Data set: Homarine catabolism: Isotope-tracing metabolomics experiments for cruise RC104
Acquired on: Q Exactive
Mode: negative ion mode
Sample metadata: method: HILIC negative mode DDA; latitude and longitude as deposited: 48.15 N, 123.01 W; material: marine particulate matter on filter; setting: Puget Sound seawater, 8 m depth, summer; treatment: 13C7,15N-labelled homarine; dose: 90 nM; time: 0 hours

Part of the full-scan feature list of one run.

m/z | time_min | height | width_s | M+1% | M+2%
126.0020 | 11.51 | 3.9e4 | 11 | - | -
152.9701 | 11.51 | 1.9e4 | 20 | - | -
88.0391 | 11.54 | 7.7e4 | 60 | - | -
150.0662 | 11.54 | 5.8e4 | 24 | - | -
159.0665 | 11.54 | 3.0e4 | 5 | - | -
82.9528 | 11.54 | 2.3e4 | 39 | - | -
184.0620 | 11.54 | 1.8e4 | 12 | - | -
157.0608 | 11.54 | 1.6e4 | 16 | - | -
166.0612 | 11.54 | 1.5e4 | 10 | - | -
116.9273 | 11.56 | 6.0e4 | 18 | - | -
123.9008 | 11.56 | 4.1e4 | 170 | - | -
79.9561 | 11.56 | 1.2e4 | 10 | - | -
116.8980 | 11.56 | 1.2e4 | 20 | - | -
95.9748 | 11.58 | 6.0e4 | 19 | - | -
208.9492 | 11.58 | 2.6e4 | 12 | - | -
136.9569 | 11.58 | 2.1e4 | 12 | - | -
135.9601 | 11.58 | 1.5e4 | 9 | - | -
348.8805 | 11.58 | 1.2e4 | 18 | - | -
155.9993 | 11.59 | 5.5e4 | 137 | - | -
66.0085 | 11.59 | 3.4e4 | 10 | - | -
161.0460 | 11.59 | 1.3e4 | 9 | - | -
276.9420 | 11.59 | 1.1e4 | 14 | - | -
90.0084 | 11.62 | 5.2e4 | 5 | - | -
175.0617 | 11.62 | 2.1e4 | 9 | - | -
118.0034 | 11.62 | 1.6e4 | 62 | - | -
253.9241 | 11.62 | 1.1e4 | 14 | - | -
90.9322 | 11.64 | 2.1e4 | 47 | - | -
331.1144 | 11.64 | 1.7e4 | 19 | - | -
61.0007 | 11.66 | 8.5e4 | 11 | - | -
250.9219 | 11.66 | 1.7e4 | 33 | - | -
61.1149 | 11.68 | 6.2e4 | 11 | - | -
212.0172 | 11.68 | 3.2e4 | 43 | - | -
114.9005 | 11.68 | 2.7e4 | 46 | - | -
300.9237 | 11.68 | 2.2e4 | 30 | - | -
211.7863 | 11.68 | 1.3e4 | 31 | - | -
288.9578 | 11.71 | 2.0e4 | 34 | - | -
157.0001 | 11.71 | 1.7e4 | 44 | - | -
230.9542 | 11.71 | 1.5e4 | 42 | - | -
212.1310 | 11.72 | 3.5e4 | 46 | - | -
264.4119 | 11.72 | 1.7e4 | 10 | - | -
271.9004 | 11.72 | 1.4e4 | 32 | - | -
94.9629 | 11.75 | 4.1e4 | 46 | - | -
129.0545 | 11.75 | 1.8e4 | 47 | - | -
241.9229 | 11.75 | 1.7e4 | 14 | - | -
113.0231 | 11.75 | 1.3e4 | 63 | - | -
96.9761 | 11.77 | 7.9e4 | 15 | - | -
61.1150 | 11.77 | 7.0e4 | 5 | - | -
211.2789 | 11.77 | 4.0e4 | 20 | - | -
193.9724 | 11.77 | 2.3e4 | 42 | - | -
168.0144 | 11.77 | 1.4e4 | 13 | - | -
61.0027 | 11.77 | 1.2e4 | 30 | - | -
116.9273 | 11.79 | 6.9e4 | 68 | - | -
61.0361 | 11.79 | 2.7e4 | 24 | - | -
127.0501 | 11.79 | 2.0e4 | 38 | - | -
156.0556 | 11.79 | 1.5e4 | 9 | - | -
220.9440 | 11.79 | 1.3e4 | 19 | - | -
143.0338 | 11.79 | 1.3e4 | 18 | - | -
167.0226 | 11.79 | 1.2e4 | 19 | - | -
141.0003 | 11.81 | 6.0e4 | 42 | - | -
263.9116 | 11.81 | 1.9e4 | 26 | - | -
136.9782 | 11.81 | 1.7e4 | 36 | - | -
274.9446 | 11.83 | 2.2e4 | 16 | - | -
61.0086 | 11.83 | 1.2e4 | 7 | - | -
301.9244 | 11.83 | 1.2e4 | 40 | - | -
157.0103 | 11.83 | 1.2e4 | 16 | - | -
105.0445 | 11.85 | 7.7e4 | 10 | - | -
136.0505 | 11.85 | 7.7e4 | 22 | - | -
123.0551 | 11.85 | 6.4e4 | 29 | - | -
166.0217 | 11.85 | 6.3e4 | 32 | - | -
131.0351 | 11.85 | 5.2e4 | 15 | - | -
173.0445 | 11.85 | 2.0e4 | 24 | - | -
157.9968 | 11.85 | 1.7e4 | 76 | - | -
187.0617 | 11.85 | 1.5e4 | 14 | - | -
142.9161 | 11.85 | 1.4e4 | 62 | - | -
150.0298 | 11.85 | 1.4e4 | 22 | - | -
108.0384 | 11.85 | 1.4e4 | 13 | - | -
261.9130 | 11.85 | 1.2e4 | 10 | - | -
136.8619 | 11.87 | 2.4e4 | 11 | - | -
158.9553 | 11.87 | 1.7e4 | 37 | - | -
131.0448 | 11.87 | 1.5e4 | 8 | - | -
239.1397 | 11.87 | 1.4e4 | 18 | - | -
356.8938 | 11.87 | 1.3e4 | 37 | - | -
304.8864 | 11.87 | 1.3e4 | 11 | - | -
61.9979 | 11.90 | 2.4e4 | 18 | - | -
216.0884 | 11.90 | 1.9e4 | 45 | - | -
228.0694 | 11.90 | 1.8e4 | 59 | - | -
340.9162 | 11.90 | 1.8e4 | 27 | - | -
138.0297 | 11.90 | 1.6e4 | 15 | - | -
164.0455 | 11.90 | 1.4e4 | 13 | - | -
107.0366 | 11.90 | 1.3e4 | 29 | - | -
346.0555 | 11.92 | 1.7e4 | 26 | - | -
131.0449 | 11.94 | 2.3e4 | 11 | - | -
143.9145 | 11.94 | 1.9e4 | 28 | - | -
254.9125 | 11.94 | 1.7e4 | 37 | - | -
212.0254 | 11.94 | 1.4e4 | 24 | - | -
117.0908 | 11.94 | 1.2e4 | 50 | - | -
192.9757 | 11.94 | 1.2e4 | 15 | - | -
166.0534 | 11.96 | 6.5e4 | 175 | - | -
136.8619 | 11.96 | 1.8e4 | 11 | - | -
255.9225 | 11.96 | 1.4e4 | 25 | - | -
221.1539 | 11.96 | 1.3e4 | 11 | - | -
158.0462 | 11.96 | 1.1e4 | 22 | - | -
61.0167 | 11.98 | 7.1e4 | 18 | - | -
211.2782 | 11.98 | 4.0e4 | 7 | - | -
208.9491 | 11.98 | 3.5e4 | 26 | - | -
212.2363 | 11.98 | 2.4e4 | 9 | - | -
256.4230 | 11.98 | 1.4e4 | 26 | - | -
310.8975 | 11.98 | 1.2e4 | 11 | - | -
145.0494 | 11.99 | 6.9e4 | 23 | - | -
96.9104 | 11.99 | 1.9e4 | 91 | - | -
302.9212 | 11.99 | 1.5e4 | 10 | - | -
211.9118 | 12.02 | 3.0e4 | 34 | - | -
134.9847 | 12.02 | 1.7e4 | 99 | - | -
363.0783 | 12.02 | 1.3e4 | 10 | - | -
212.1227 | 12.04 | 1.4e4 | 90 | - | -
220.9439 | 12.06 | 1.5e4 | 15 | - | -
114.0184 | 12.08 | 3.6e4 | 15 | - | -
290.9220 | 12.08 | 1.6e4 | 16 | - | -
142.0399 | 12.08 | 1.2e4 | 12 | - | -
100.9448 | 12.08 | 1.1e4 | 70 | - | -
131.0449 | 12.10 | 1.5e4 | 9 | - | -
264.9103 | 12.10 | 1.5e4 | 42 | - | -
192.9717 | 12.13 | 8.0e4 | 178 | - | -
212.0167 | 12.13 | 3.4e4 | 56 | - | -
146.0236 | 12.13 | 2.6e4 | 115 | - | -
61.9980 | 12.15 | 2.3e4 | 42 | - | -
144.0141 | 12.15 | 2.0e4 | 17 | - | -
116.8983 | 12.15 | 1.2e4 | 31 | - | -
211.2782 | 12.17 | 3.6e4 | 15 | - | -
61.0361 | 12.17 | 2.7e4 | 17 | - | -
212.2367 | 12.17 | 2.1e4 | 57 | - | -
214.0479 | 12.19 | 9.1e4 | 18 | - | -
61.0168 | 12.19 | 7.7e4 | 28 | - | -
110.0234 | 12.19 | 1.6e4 | 39 | - | -
212.0253 | 12.19 | 1.2e4 | 8 | - | -
159.0666 | 12.21 | 3.5e4 | 31 | - | -
87.0438 | 12.23 | 5.3e4 | 187 | - | -
244.0159 | 12.26 | 5.0e4 | 21 | - | -
202.0028 | 12.26 | 4.3e4 | 20 | - | -
73.0281 | 12.26 | 2.5e4 | 22 | - | -
116.0191 | 12.26 | 1.9e4 | 31 | - | -
152.0586 | 12.26 | 1.7e4 | 16 | - | -
75.0074 | 12.28 | 6.2e4 | 44 | - | -
104.0340 | 12.28 | 3.8e4 | 19 | - | -
147.0418 | 12.28 | 3.6e4 | 16 | - | -
151.0615 | 12.28 | 3.5e4 | 25 | - | -
149.0458 | 12.28 | 3.0e4 | 21 | - | -
119.0602 | 12.28 | 2.1e4 | 30 | - | -
246.0135 | 12.28 | 2.0e4 | 18 | - | -
164.0455 | 12.28 | 1.6e4 | 35 | - | -
133.0588 | 12.28 | 1.6e4 | 43 | - | -
200.9530 | 12.28 | 1.2e4 | 38 | - | -
118.0398 | 12.30 | 6.9e4 | 29 | - | -
157.0510 | 12.30 | 4.4e4 | 54 | - | -
168.0268 | 12.30 | 3.6e4 | 20 | - | -
187.0257 | 12.30 | 2.4e4 | 16 | - | -
235.1208 | 12.30 | 2.1e4 | 142 | - | -
100.0027 | 12.30 | 1.8e4 | 16 | - | -
210.0778 | 12.30 | 1.8e4 | 16 | - | -
284.0086 | 12.30 | 1.6e4 | 17 | - | -
190.0725 | 12.30 | 1.6e4 | 48 | - | -
103.9189 | 12.33 | 1.2e4 | 45 | - | -
61.1149 | 12.34 | 7.7e4 | 9 | - | -
212.8743 | 12.34 | 4.5e4 | 36 | - | -
211.2788 | 12.34 | 4.3e4 | 32 | - | -
302.0065 | 12.34 | 1.9e4 | 25 | - | -
199.1695 | 12.34 | 1.6e4 | 52 | - | -
165.0772 | 12.34 | 1.5e4 | 27 | - | -
174.0776 | 12.34 | 1.2e4 | 13 | - | -
318.0578 | 12.37 | 1.8e4 | 21 | - | -
96.9761 | 12.38 | 5.5e4 | 23 | - | -
147.0665 | 12.38 | 4.6e4 | 26 | - | -
166.0612 | 12.38 | 1.9e4 | 27 | - | -
76.9867 | 12.38 | 1.8e4 | 9 | - | -
104.0241 | 12.38 | 1.6e4 | 21 | - | -
150.0298 | 12.38 | 1.6e4 | 46 | - | -
108.0383 | 12.38 | 1.5e4 | 36 | - | -
141.0002 | 12.41 | 5.8e4 | 7 | - | -
161.0822 | 12.41 | 2.0e4 | 9 | - | -
183.0667 | 12.41 | 1.4e4 | 12 | - | -
131.0337 | 12.43 | 3.0e4 | 26 | - | -
226.0177 | 12.43 | 2.4e4 | 21 | - | -
259.9936 | 12.43 | 2.0e4 | 25 | - | -
61.0256 | 12.43 | 1.8e4 | 57 | - | -
206.1623 | 12.43 | 1.5e4 | 45 | - | -
341.9988 | 12.43 | 1.2e4 | 20 | - | -
61.1150 | 12.45 | 8.0e4 | 5 | - | -
75.0074 | 12.45 | 6.3e4 | 17 | - | -
61.0162 | 12.45 | 4.6e4 | 7 | - | -
65.9972 | 12.45 | 3.1e4 | 22 | - | -
131.0814 | 12.45 | 1.8e4 | 16 | - | -
503.1616 | 12.45 | 1.8e4 | 39 | - | -
185.0824 | 12.45 | 1.5e4 | 21 | - | -
109.0758 | 12.45 | 1.2e4 | 25 | - | -
115.0500 | 12.45 | 1.2e4 | 16 | - | -
98.0234 | 12.47 | 5.2e4 | 45 | - | -
90.0084 | 12.47 | 2.9e4 | 15 | - | -
134.0712 | 12.47 | 2.4e4 | 32 | - | -
96.0077 | 12.47 | 2.0e4 | 13 | - | -
173.0459 | 12.47 | 1.9e4 | 31 | - | -
84.0190 | 12.47 | 1.5e4 | 12 | - | -
117.0193 | 12.47 | 1.2e4 | 10 | - | -
134.0348 | 12.49 | 7.6e4 | 8 | - | -
65.0132 | 12.49 | 7.4e4 | 13 | - | -
68.0128 | 12.49 | 7.4e4 | 21 | - | -
122.0347 | 12.49 | 6.4e4 | 8 | - | -
95.0237 | 12.49 | 5.3e4 | 30 | - | -
107.0238 | 12.49 | 5.2e4 | 22 | - | -
110.0347 | 12.49 | 5.2e4 | 26 | - | -
99.0186 | 12.49 | 4.8e4 | 37 | - | -
159.0666 | 12.49 | 4.7e4 | 9 | - | -
66.0084 | 12.49 | 4.4e4 | 14 | - | -
108.0190 | 12.49 | 3.8e4 | 11 | - | -
111.0187 | 12.49 | 3.5e4 | 6 | - | -
121.0395 | 12.49 | 3.5e4 | 32 | - | -
93.0081 | 12.49 | 3.4e4 | 6 | - | -
98.9477 | 12.49 | 3.0e4 | 94 | - | -
125.0344 | 12.49 | 2.7e4 | 22 | - | -
137.0345 | 12.49 | 2.4e4 | 31 | - | -
123.0188 | 12.49 | 2.1e4 | 14 | - | -
125.8991 | 12.49 | 1.8e4 | 76 | - | -
140.0453 | 12.49 | 1.8e4 | 8 | - | -
61.0140 | 12.49 | 1.6e4 | 57 | - | -
225.0888 | 12.49 | 1.5e4 | 9 | - | -
69.0081 | 12.49 | 1.3e4 | 11 | - | -
156.0556 | 12.49 | 1.2e4 | 30 | - | -
61.1149 | 12.52 | 8.1e4 | 18 | - | -
99.9245 | 12.52 | 2.0e4 | 20 | - | -
215.0820 | 12.52 | 1.9e4 | 56 | - | -
159.0288 | 12.52 | 1.4e4 | 6 | - | -
61.0167 | 12.53 | 7.1e4 | 6 | - | -
161.0444 | 12.53 | 2.7e4 | 31 | - | -
181.0133 | 12.53 | 2.2e4 | 30 | - | -
174.0874 | 12.53 | 2.1e4 | 12 | - | -
106.9424 | 12.53 | 2.0e4 | 38 | - | -
61.0093 | 12.53 | 1.3e4 | 30 | - | -
156.9384 | 12.56 | 1.5e4 | 10 | - | -
280.9052 | 12.56 | 1.3e4 | 17 | - | -
141.0002 | 12.57 | 6.9e4 | 13 | - | -
121.0282 | 12.57 | 3.1e4 | 14 | - | -
135.9815 | 12.57 | 2.6e4 | 154 | - | -
193.0711 | 12.57 | 1.3e4 | 14 | - | -
91.0208 | 12.59 | 5.4e4 | 78 | - | -
160.0606 | 12.62 | 1.3e4 | 22 | - | -
160.9532 | 12.64 | 1.2e4 | 77 | - | -
244.0588 | 12.66 | 2.4e4 | 20 | - | -
115.0752 | 12.68 | 8.0e4 | 198 | - | -
182.0579 | 12.68 | 2.2e4 | 27 | - | -
78.9577 | 12.68 | 1.6e4 | 27 | - | -
297.3979 | 12.68 | 1.4e4 | 8 | - | -
129.0181 | 12.71 | 2.9e4 | 29 | - | -
118.0398 | 12.72 | 9.0e4 | 6 | - | -
107.0431 | 12.72 | 8.5e4 | 8 | - | -
163.0615 | 12.72 | 8.5e4 | 6 | - | -
171.0666 | 12.72 | 7.8e4 | 6 | - | -
150.0662 | 12.72 | 7.1e4 | 6 | - | -
133.0508 | 12.72 | 7.0e4 | 6 | - | -
124.0504 | 12.72 | 6.5e4 | 6 | - | -
159.0665 | 12.72 | 6.1e4 | 6 | - | -
175.0615 | 12.72 | 5.4e4 | 14 | - | -
121.0394 | 12.72 | 4.6e4 | 6 | - | -
93.0081 | 12.72 | 4.5e4 | 17 | - | -
150.9584 | 12.72 | 4.2e4 | 108 | - | -
144.0556 | 12.72 | 4.1e4 | 8 | - | -
94.9629 | 12.72 | 4.0e4 | 47 | - | -
173.0460 | 12.72 | 3.5e4 | 5 | - | -
146.0348 | 12.72 | 3.5e4 | 5 | - | -
116.0241 | 12.72 | 2.9e4 | 11 | - | -
198.0779 | 12.72 | 2.8e4 | 18 | - | -
156.0555 | 12.72 | 2.6e4 | 5 | - | -
216.0883 | 12.72 | 2.4e4 | 23 | - | -
92.9660 | 12.72 | 2.3e4 | 9 | - | -
89.0132 | 12.72 | 1.9e4 | 18 | - | -
135.0300 | 12.72 | 1.7e4 | 33 | - | -
164.0455 | 12.72 | 1.7e4 | 19 | - | -
184.0620 | 12.72 | 1.6e4 | 13 | - | -
230.9541 | 12.72 | 1.4e4 | 22 | - | -
191.0931 | 12.72 | 1.4e4 | 32 | - | -
274.9217 | 12.72 | 1.4e4 | 56 | - | -
135.0664 | 12.72 | 1.3e4 | 24 | - | -
186.0776 | 12.75 | 4.1e4 | 6 | - | -
157.1223 | 12.75 | 4.0e4 | 168 | - | -
96.0553 | 12.75 | 3.0e4 | 9 | - | -
177.0773 | 12.75 | 2.9e4 | 9 | - | -
61.9980 | 12.75 | 2.3e4 | 34 | - | -
113.0343 | 12.75 | 2.2e4 | 22 | - | -
250.9218 | 12.75 | 2.1e4 | 8 | - | -
172.0092 | 12.75 | 1.4e4 | 9 | - | -
61.0361 | 12.77 | 3.1e4 | 25 | - | -
250.9626 | 12.77 | 1.2e4 | 5 | - | -
147.0287 | 12.79 | 4.5e4 | 9 | - | -
212.1307 | 12.79 | 3.5e4 | 55 | - | -
121.0282 | 12.79 | 3.0e4 | 8 | - | -
248.9650 | 12.79 | 2.1e4 | 37 | - | -
61.0018 | 12.79 | 1.8e4 | 55 | - | -
264.9105 | 12.79 | 1.2e4 | 20 | - | -
92.9586 | 12.81 | 4.3e4 | 47 | - | -
190.9178 | 12.81 | 2.6e4 | 45 | - | -
341.1086 | 12.81 | 2.4e4 | 14 | - | -
102.9874 | 12.81 | 1.9e4 | 25 | - | -
135.0346 | 12.81 | 1.3e4 | 27 | - | -
302.9211 | 12.81 | 1.2e4 | 23 | - | -
191.9748 | 12.83 | 7.4e4 | 176 | - | -
142.9620 | 12.83 | 2.6e4 | 13 | - | -
108.0190 | 12.85 | 2.8e4 | 22 | - | -
118.0034 | 12.85 | 1.6e4 | 67 | - | -
290.9221 | 12.85 | 1.5e4 | 73 | - | -
84.0271 | 12.85 | 1.2e4 | 15 | - | -
94.0033 | 12.85 | 1.2e4 | 10 | - | -
147.0287 | 12.88 | 6.1e4 | 34 | - | -
114.9850 | 12.88 | 1.2e4 | 23 | - | -
122.0347 | 12.90 | 7.2e4 | 7 | - | -
61.0166 | 12.90 | 6.2e4 | 18 | - | -
163.0615 | 12.90 | 5.9e4 | 10 | - | -
107.0238 | 12.90 | 5.0e4 | 15 | - | -
133.0508 | 12.90 | 5.0e4 | 7 | - | -
159.0666 | 12.90 | 4.2e4 | 9 | - | -
212.0181 | 12.90 | 3.8e4 | 36 | - | -
90.0084 | 12.90 | 3.6e4 | 5 | - | -
161.0822 | 12.90 | 2.2e4 | 23 | - | -
135.0552 | 12.90 | 2.1e4 | 18 | - | -
190.0725 | 12.90 | 1.9e4 | 23 | - | -
76.9967 | 12.90 | 1.6e4 | 47 | - | -
94.9125 | 12.90 | 1.6e4 | 128 | - | -
174.0663 | 12.90 | 1.5e4 | 28 | - | -
61.0039 | 12.90 | 1.3e4 | 34 | - | -
61.1149 | 12.91 | 7.6e4 | 11 | - | -
130.0398 | 12.91 | 7.3e4 | 11 | - | -
118.0398 | 12.91 | 6.5e4 | 6 | - | -
189.0773 | 12.91 | 2.8e4 | 9 | - | -
160.0506 | 12.91 | 2.8e4 | 24 | - | -
187.0617 | 12.91 | 2.7e4 | 29 | - | -
119.0238 | 12.91 | 2.6e4 | 6 | - | -
89.0132 | 12.91 | 2.5e4 | 8 | - | -
161.0458 | 12.91 | 1.7e4 | 40 | - | -
117.0908 | 12.91 | 1.6e4 | 95 | - | -
264.4120 | 12.91 | 1.6e4 | 61 | - | -
185.0824 | 12.91 | 1.5e4 | 9 | - | -
95.0601 | 12.91 | 1.4e4 | 54 | - | -
133.0589 | 12.91 | 1.4e4 | 8 | - | -
110.0234 | 12.91 | 1.3e4 | 40 | - | -
92.9743 | 12.91 | 1.3e4 | 121 | - | -
171.0054 | 12.94 | 5.9e4 | 29 | - | -
258.9438 | 12.94 | 2.2e4 | 60 | - | -
250.9219 | 12.94 | 1.5e4 | 6 | - | -
212.0255 | 12.94 | 1.5e4 | 48 | - | -
61.0363 | 12.96 | 3.4e4 | 14 | - | -
298.9030 | 12.96 | 1.6e4 | 39 | - | -
61.0259 | 12.96 | 1.6e4 | 33 | - | -
192.9755 | 12.96 | 1.3e4 | 41 | - | -
206.1622 | 12.96 | 1.3e4 | 33 | - | -
145.0131 | 12.98 | 4.6e4 | 23 | - | -
415.1457 | 12.98 | 2.8e4 | 9 | - | -
304.8861 | 12.98 | 1.6e4 | 25 | - | -
101.0231 | 13.00 | 3.0e4 | 23 | - | -
244.9250 | 13.00 | 1.4e4 | 20 | - | -
94.9556 | 13.03 | 1.2e4 | 48 | - | -
271.9003 | 13.04 | 2.0e4 | 48 | - | -
275.1248 | 13.04 | 1.8e4 | 18 | - | -
199.9375 | 13.04 | 1.6e4 | 15 | - | -
301.9244 | 13.04 | 1.5e4 | 8 | - | -
167.9962 | 13.07 | 4.3e4 | 27 | - | -
245.9135 | 13.07 | 1.5e4 | 11 | - | -
75.0074 | 13.09 | 5.4e4 | 13 | - | -
212.2371 | 13.09 | 3.0e4 | 13 | - | -
255.9227 | 13.09 | 1.6e4 | 61 | - | -
69.0081 | 13.09 | 1.6e4 | 13 | - | -
121.0507 | 13.11 | 7.2e4 | 9 | - | -
61.1149 | 13.11 | 7.0e4 | 11 | - | -
118.0398 | 13.11 | 6.5e4 | 13 | - | -
124.0504 | 13.11 | 5.4e4 | 10 | - | -
110.0347 | 13.11 | 5.4e4 | 13 | - | -
157.0509 | 13.11 | 4.7e4 | 23 | - | -
162.0662 | 13.11 | 4.1e4 | 6 | - | -
108.0190 | 13.11 | 3.5e4 | 9 | - | -
137.0345 | 13.11 | 3.1e4 | 13 | - | -
146.0712 | 13.11 | 3.1e4 | 18 | - | -
127.0501 | 13.11 | 2.0e4 | 47 | - | -
202.0726 | 13.11 | 1.9e4 | 26 | - | -
98.0346 | 13.11 | 1.8e4 | 14 | - | -
84.0190 | 13.11 | 1.8e4 | 5 | - | -
107.0367 | 13.11 | 1.6e4 | 11 | - | -
67.0288 | 13.11 | 1.5e4 | 10 | - | -
173.0459 | 13.11 | 1.5e4 | 30 | - | -
76.9867 | 13.11 | 1.3e4 | 8 | - | -
94.0034 | 13.11 | 1.2e4 | 10 | - | -
150.0298 | 13.11 | 1.1e4 | 21 | - | -
111.0551 | 13.13 | 5.1e4 | 14 | - | -
94.9917 | 13.13 | 2.3e4 | 46 | - | -
139.0501 | 13.13 | 2.3e4 | 14 | - | -
140.0454 | 13.13 | 1.9e4 | 11 | - | -
250.9219 | 13.13 | 1.7e4 | 11 | - | -
166.0611 | 13.13 | 1.7e4 | 6 | - | -
221.1539 | 13.13 | 1.6e4 | 9 | - | -
201.0772 | 13.13 | 1.4e4 | 14 | - | -
323.0283 | 13.13 | 1.4e4 | 25 | - | -
133.0589 | 13.13 | 1.3e4 | 17 | - | -
119.0601 | 13.13 | 1.2e4 | 28 | - | -
138.9132 | 13.13 | 1.2e4 | 10 | - | -
185.0824 | 13.13 | 1.2e4 | 15 | - | -
